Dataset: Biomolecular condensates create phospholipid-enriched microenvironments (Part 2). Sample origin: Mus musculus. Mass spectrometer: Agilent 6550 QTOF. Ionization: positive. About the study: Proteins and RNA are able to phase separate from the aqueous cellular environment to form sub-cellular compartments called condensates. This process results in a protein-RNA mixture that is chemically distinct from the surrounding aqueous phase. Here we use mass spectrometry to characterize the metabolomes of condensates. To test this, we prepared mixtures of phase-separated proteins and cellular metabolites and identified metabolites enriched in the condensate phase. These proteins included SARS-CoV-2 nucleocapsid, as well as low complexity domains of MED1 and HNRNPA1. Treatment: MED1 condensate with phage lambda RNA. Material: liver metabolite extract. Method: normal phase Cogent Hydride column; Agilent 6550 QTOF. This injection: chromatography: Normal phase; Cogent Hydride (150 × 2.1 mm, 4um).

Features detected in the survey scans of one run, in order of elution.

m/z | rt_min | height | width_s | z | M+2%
369.2 | 1.53 | 1.4e4 | 7 | - | -
186.1 | 1.53 | 1.1e4 | 5 | - | -
319.2 | 1.55 | 3.1e4 | 9 | - | -
237.2 | 1.55 | 2.6e4 | 12 | - | -
384.3 | 1.55 | 2.6e4 | 11 | - | -
414.4 | 1.55 | 2.5e4 | 12 | - | -
251.2 | 1.55 | 2.1e4 | 6 | - | -
292.2 | 1.55 | 1.6e4 | 10 | - | -
398.3 | 1.55 | 1.5e4 | 9 | - | -
322.3 | 1.55 | 1.4e4 | 7 | - | -
721.6 | 1.55 | 1.4e4 | 5 | - | -
165.1 | 1.55 | 1.3e4 | 13 | - | -
304.2 | 1.55 | 1.1e4 | 11 | - | -
43.0 | 1.55 | 1.0e4 | 6 | - | -
185.2 | 1.55 | 9.3e3 | 8 | - | -
221.1 | 1.55 | 9.3e3 | 7 | - | -
325.3 | 1.57 | 3.4e4 | 33 | - | -
408.4 | 1.57 | 3.3e4 | 7 | - | -
223.2 | 1.57 | 3.2e4 | 64 | - | -
342.3 | 1.57 | 3.1e4 | 6 | - | -
522.3 | 1.57 | 2.9e4 | 7 | - | -
253.2 | 1.57 | 2.8e4 | 12 | - | -
179.1 | 1.57 | 2.8e4 | 10 | - | -
315.3 | 1.57 | 2.8e4 | 12 | - | -
356.3 | 1.57 | 2.6e4 | 12 | - | -
137.1 | 1.57 | 2.6e4 | 15 | - | -
335.3 | 1.57 | 2.6e4 | 12 | - | -
295.2 | 1.57 | 2.5e4 | 12 | - | -
111.1 | 1.57 | 2.4e4 | 14 | - | -
286.2 | 1.57 | 2.4e4 | 6 | - | -
253.2 | 1.57 | 2.4e4 | 58 | - | -
358.3 | 1.57 | 2.3e4 | 8 | - | -
328.3 | 1.57 | 2.3e4 | 9 | - | -
238.2 | 1.57 | 2.2e4 | 6 | - | -
216.2 | 1.57 | 2.2e4 | 10 | - | -
279.2 | 1.57 | 2.2e4 | 8 | - | -
426.4 | 1.57 | 2.2e4 | 12 | - | -
329.2 | 1.57 | 2.1e4 | 8 | - | -
344.3 | 1.57 | 2.1e4 | 12 | - | -
290.2 | 1.57 | 2.1e4 | 8 | - | -
405.4 | 1.57 | 2.0e4 | 5 | - | -
414.3 | 1.57 | 2.0e4 | 9 | - | -
99.0 | 1.57 | 1.9e4 | 14 | - | -
409.4 | 1.57 | 1.8e4 | 13 | - | -
268.2 | 1.57 | 1.8e4 | 12 | - | -
259.2 | 1.57 | 1.8e4 | 11 | - | -
141.1 | 1.57 | 1.8e4 | 21 | - | -
309.2 | 1.57 | 1.8e4 | 13 | - | -
267.2 | 1.57 | 1.8e4 | 10 | - | -
318.2 | 1.57 | 1.7e4 | 13 | - | -
416.3 | 1.57 | 1.7e4 | 9 | - | -
165.1 | 1.57 | 1.7e4 | 14 | - | -
302.2 | 1.57 | 1.6e4 | 13 | - | -
403.2 | 1.57 | 1.6e4 | 9 | - | -
151.1 | 1.57 | 1.6e4 | 9 | - | -
171.1 | 1.57 | 1.5e4 | 12 | - | -
221.2 | 1.57 | 1.4e4 | 12 | - | -
309.3 | 1.57 | 1.4e4 | 10 | - | -
288.2 | 1.57 | 1.4e4 | 14 | - | -
183.1 | 1.57 | 1.4e4 | 13 | - | -
323.3 | 1.57 | 1.3e4 | 10 | - | -
332.1 | 1.57 | 1.2e4 | 10 | - | -
113.1 | 1.57 | 1.2e4 | 12 | - | -
295.3 | 1.57 | 1.2e4 | 11 | - | -
157.1 | 1.57 | 1.2e4 | 8 | - | -
342.2 | 1.57 | 1.2e4 | 12 | - | -
171.1 | 1.57 | 1.2e4 | 8 | - | -
323.3 | 1.57 | 1.2e4 | 9 | - | -
277.2 | 1.57 | 1.1e4 | 12 | - | -
275.2 | 1.57 | 1.0e4 | 6 | - | -
364.3 | 1.58 | 3.2e4 | 10 | - | -
314.3 | 1.58 | 3.0e4 | 10 | - | -
398.3 | 1.58 | 2.9e4 | 11 | - | -
169.1 | 1.58 | 2.6e4 | 16 | - | -
328.3 | 1.58 | 2.5e4 | 11 | - | -
357.3 | 1.58 | 2.4e4 | 7 | - | -
270.2 | 1.58 | 2.3e4 | 10 | - | -
153.1 | 1.58 | 2.3e4 | 15 | - | -
343.3 | 1.58 | 2.2e4 | 13 | - | -
737.6 | 1.58 | 2.1e4 | 8 | - | -
383.3 | 1.58 | 2.1e4 | 13 | - | -
155.1 | 1.58 | 2.0e4 | 10 | - | -
351.2 | 1.58 | 2.0e4 | 18 | - | -
332.2 | 1.58 | 2.0e4 | 13 | - | -
115.1 | 1.58 | 1.9e4 | 13 | - | -
235.2 | 1.58 | 1.9e4 | 10 | - | -
316.2 | 1.58 | 1.9e4 | 9 | - | -
287.2 | 1.58 | 1.8e4 | 13 | - | -
302.2 | 1.58 | 1.8e4 | 12 | - | -
427.4 | 1.58 | 1.7e4 | 13 | - | -
397.3 | 1.58 | 1.7e4 | 13 | - | -
318.2 | 1.58 | 1.6e4 | 16 | - | -
329.2 | 1.58 | 1.6e4 | 12 | - | -
397.4 | 1.58 | 1.6e4 | 11 | - | -
139.1 | 1.58 | 1.6e4 | 14 | - | -
253.1 | 1.58 | 1.6e4 | 14 | - | -
139.1 | 1.58 | 1.5e4 | 13 | - | -
309.2 | 1.58 | 1.5e4 | 11 | - | -
251.2 | 1.58 | 1.5e4 | 7 | - | -
399.3 | 1.58 | 1.5e4 | 12 | - | -
101.1 | 1.58 | 1.5e4 | 12 | - | -
288.2 | 1.58 | 1.4e4 | 12 | - | -
125.1 | 1.58 | 1.4e4 | 13 | - | -
430.4 | 1.58 | 1.4e4 | 12 | - | -
185.1 | 1.58 | 1.4e4 | 11 | - | -
86.1 | 1.58 | 1.4e4 | 11 | - | -
260.2 | 1.58 | 1.3e4 | 13 | - | -
753.6 | 1.58 | 1.3e4 | 4 | - | -
232.2 | 1.58 | 1.2e4 | 8 | - | -
426.4 | 1.58 | 1.2e4 | 12 | - | -
153.1 | 1.58 | 1.1e4 | 12 | - | -
127.1 | 1.58 | 1.1e4 | 9 | - | -
381.3 | 1.60 | 2.9e4 | 11 | - | -
300.3 | 1.60 | 2.9e4 | 7 | - | -
300.3 | 1.60 | 2.5e4 | 5 | - | -
363.3 | 1.60 | 2.4e4 | 5 | - | -
400.3 | 1.60 | 2.3e4 | 12 | - | -
276.2 | 1.60 | 2.1e4 | 8 | - | -
416.3 | 1.60 | 2.0e4 | 13 | - | -
273.2 | 1.60 | 1.5e4 | 8 | - | -
342.1 | 1.62 | 2.7e4 | 118 | - | -
230.2 | 1.62 | 2.2e4 | 9 | - | -
122.1 | 1.62 | 1.5e4 | 11 | - | -
801.6 | 1.62 | 1.1e4 | 10 | - | -
215.1 | 1.64 | 3.4e4 | 11 | - | -
508.3 | 1.64 | 2.8e4 | 6 | - | -
419.2 | 1.64 | 2.5e4 | 5 | - | -
264.2 | 1.64 | 1.5e4 | 6 | - | -
197.2 | 1.65 | 2.6e4 | 13 | - | -
419.1 | 1.65 | 2.1e4 | 11 | - | -
179.1 | 1.65 | 1.9e4 | 4 | - | -
270.2 | 1.65 | 1.8e4 | 14 | - | -
579.5 | 1.65 | 1.8e4 | 5 | - | -
411.4 | 1.65 | 1.4e4 | 4 | - | -
344.3 | 1.67 | 3.4e4 | 5 | - | -
268.0 | 1.67 | 2.8e4 | 8 | - | -
343.2 | 1.67 | 2.7e4 | 9 | - | -
281.2 | 1.67 | 2.6e4 | 12 | - | -
276.2 | 1.67 | 2.3e4 | 5 | - | -
637.3 | 1.67 | 2.1e4 | 16 | - | -
151.0 | 1.67 | 2.1e4 | 13 | - | -
418.3 | 1.67 | 1.7e4 | 9 | - | -
279.2 | 1.67 | 1.7e4 | 4 | - | -
265.1 | 1.67 | 1.2e4 | 13 | - | -
611.5 | 1.67 | 1.2e4 | 5 | - | -
316.2 | 1.67 | 1.1e4 | 13 | - | -
396.3 | 1.68 | 2.6e4 | 12 | - | -
300.2 | 1.68 | 2.4e4 | 4 | - | -
155.1 | 1.68 | 1.8e4 | 8 | - | -
314.2 | 1.68 | 1.6e4 | 14 | - | -
274.2 | 1.70 | 2.6e4 | 13 | - | -
181.2 | 1.70 | 1.7e4 | 5 | - | -
628.5 | 1.72 | 2.7e4 | 4 | - | -
343.3 | 1.77 | 2.1e4 | 10 | - | -
187.1 | 1.77 | 1.9e4 | 5 | - | -
243.2 | 1.80 | 3.1e4 | 99 | - | -
192.1 | 1.83 | 2.9e4 | 4 | - | -
744.6 | 1.85 | 3.4e4 | 4 | - | -
118.1 | 1.85 | 2.5e4 | 31 | - | -
100.1 | 1.85 | 2.4e4 | 8 | - | -
142.1 | 1.85 | 2.0e4 | 11 | - | -
86.1 | 1.87 | 2.7e4 | 93 | - | -
722.5 | 1.87 | 2.5e4 | 4 | - | -
730.6 | 1.88 | 3.0e4 | 6 | - | -
301.2 | 1.90 | 2.8e4 | 40 | - | -
156.1 | 1.90 | 1.9e4 | 23 | - | -
167.1 | 1.93 | 2.7e4 | 58 | - | -
343.3 | 1.93 | 2.6e4 | 27 | - | -
199.1 | 1.93 | 2.4e4 | 17 | - | -
318.2 | 1.93 | 1.8e4 | 12 | - | -
329.3 | 1.95 | 3.0e4 | 45 | - | -
655.3 | 1.95 | 1.8e4 | 29 | - | -
637.3 | 1.95 | 1.8e4 | 29 | - | -
185.1 | 1.95 | 1.7e4 | 29 | - | -
315.3 | 1.98 | 3.4e4 | 17 | - | -
353.3 | 1.98 | 1.8e4 | 26 | - | -
397.3 | 1.98 | 1.6e4 | 20 | - | -
281.2 | 1.98 | 1.6e4 | 22 | - | -
298.3 | 1.98 | 1.5e4 | 13 | - | -
314.3 | 2.00 | 2.9e4 | 104 | - | -
273.2 | 2.02 | 2.2e4 | 29 | - | -
301.2 | 2.03 | 3.3e4 | 39 | - | -
232.2 | 2.03 | 1.8e4 | 26 | - | -
197.2 | 2.03 | 1.5e4 | 17 | - | -
137.1 | 2.05 | 1.6e4 | 18 | - | -
199.1 | 2.06 | 2.4e4 | 40 | - | -
356.3 | 2.06 | 2.1e4 | 34 | - | -
267.2 | 2.06 | 2.0e4 | 31 | - | -
197.1 | 2.06 | 1.9e4 | 27 | - | -
397.4 | 2.06 | 1.6e4 | 16 | - | -
237.2 | 2.08 | 2.2e4 | 38 | - | -
318.2 | 2.08 | 2.0e4 | 5 | - | -
367.3 | 2.08 | 1.8e4 | 26 | - | -
270.2 | 2.08 | 1.8e4 | 13 | - | -
229.2 | 2.08 | 1.7e4 | 19 | - | -
242.2 | 2.08 | 1.7e4 | 13 | - | -
254.2 | 2.08 | 1.6e4 | 11 | - | -
345.1 | 2.08 | 1.5e4 | 17 | - | -
570.5 | 2.10 | 2.7e4 | 24 | - | -
360.3 | 2.10 | 2.7e4 | 43 | - | -
